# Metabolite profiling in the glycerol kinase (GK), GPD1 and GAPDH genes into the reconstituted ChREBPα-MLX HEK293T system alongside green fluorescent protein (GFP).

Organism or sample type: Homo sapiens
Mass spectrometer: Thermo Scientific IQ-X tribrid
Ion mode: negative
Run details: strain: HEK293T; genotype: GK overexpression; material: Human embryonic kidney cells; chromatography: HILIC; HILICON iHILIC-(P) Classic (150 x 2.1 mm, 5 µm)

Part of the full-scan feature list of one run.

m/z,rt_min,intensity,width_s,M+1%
88.049,7.42,2.6e4,9,-
114.067,7.42,1.4e4,7,-
644.267,7.44,1.9e5,6,18
775.337,7.44,1.3e5,6,-
409.105,7.44,4.8e4,7,-
239.082,7.44,4.2e4,6,-
277.038,7.44,4.1e4,7,-
345.143,7.44,3.7e4,10,-
177.040,7.44,3.3e4,15,-
132.042,7.44,1.4e4,10,-
228.064,7.44,1.4e4,6,-
428.109,7.47,1.7e5,6,12
226.049,7.47,1.6e5,9,-
217.119,7.47,9.6e4,9,-
603.158,7.47,8.2e4,7,-
694.248,7.47,7.7e4,6,-
152.996,7.47,6.9e4,6,-
622.218,7.47,5.7e4,6,-
324.094,7.47,4.1e4,9,-
181.027,7.47,2.5e4,7,-
173.057,7.47,2.3e4,7,-
213.017,7.47,2.1e4,7,-
156.991,7.47,1.5e4,6,-
820.282,7.49,1.4e5,4,-
125.001,7.49,1.2e5,9,-
145.051,7.49,1.1e5,9,-
368.088,7.49,8.8e4,6,-
293.099,7.49,8.5e4,9,-
316.116,7.49,6.5e4,9,-
230.019,7.49,3.3e4,6,-
101.061,7.49,2.7e4,20,-
167.011,7.49,2.3e4,6,-
133.014,7.49,1.9e4,9,-
241.072,7.49,1.7e4,6,-
208.962,7.49,1.6e4,6,-
431.091,7.51,1.9e5,6,-
403.148,7.51,1.6e5,7,16
80.965,7.51,1.6e5,13,-
635.141,7.51,1.5e5,10,-
257.078,7.51,1.0e5,7,-
215.033,7.51,8.3e4,4,-
218.103,7.51,6.8e4,6,-
126.031,7.51,6.0e4,53,-
104.035,7.51,5.2e4,9,-
305.045,7.51,4.8e4,6,-
188.963,7.51,4.7e4,6,-
84.009,7.51,4.4e4,13,-
210.088,7.51,3.9e4,7,-
122.025,7.51,3.3e4,10,-
171.078,7.51,3.3e4,12,-
91.040,7.51,2.6e4,16,-
283.264,7.51,2.6e4,10,-
270.065,7.51,2.6e4,7,-
207.051,7.51,2.6e4,10,-
167.046,7.51,2.5e4,4,-
77.970,7.51,2.3e4,26,-
117.075,7.51,2.1e4,29,-
118.993,7.51,2.0e4,31,-
139.897,7.51,1.8e4,17,-
148.040,7.51,1.8e4,35,-
94.030,7.51,1.7e4,28,-
157.123,7.51,1.5e4,28,-
136.042,7.51,1.5e4,6,-
113.049,7.51,1.4e4,19,-
144.067,7.54,2.2e5,7,-
129.541,7.54,1.9e5,9,-
76.520,7.54,1.9e5,9,-
254.078,7.54,1.5e5,7,-
135.541,7.54,1.4e5,9,-
143.046,7.54,1.3e5,9,-
402.164,7.54,8.9e4,6,-
179.046,7.54,8.2e4,9,-
153.067,7.54,8.0e4,7,-
114.902,7.54,8.0e4,40,-
160.007,7.54,6.9e4,9,-
153.532,7.54,6.4e4,9,-
85.004,7.54,5.6e4,28,-
262.086,7.54,5.4e4,7,-
96.977,7.54,5.2e4,10,-
197.057,7.54,4.0e4,7,-
110.025,7.54,3.2e4,19,-
304.664,7.54,3.1e4,9,-
307.498,7.54,3.1e4,9,-
321.087,7.54,3.0e4,12,-
228.099,7.54,2.9e4,6,-
260.088,7.54,2.6e4,6,-
76.770,7.54,2.3e4,10,-
958.198,7.54,2.1e4,6,-
76.771,7.54,2.0e4,6,-
141.067,7.54,1.6e4,13,-
77.018,7.54,1.5e4,6,-
295.093,7.54,1.4e4,14,-
89.027,7.56,1.8e5,14,5
651.116,7.56,1.5e5,10,27
255.233,7.56,4.9e4,41,-
324.087,7.56,3.9e4,6,-
89.029,7.56,3.7e4,13,-
304.061,7.56,2.4e4,12,-
140.046,7.56,2.2e4,14,-
189.054,7.56,2.2e4,6,-
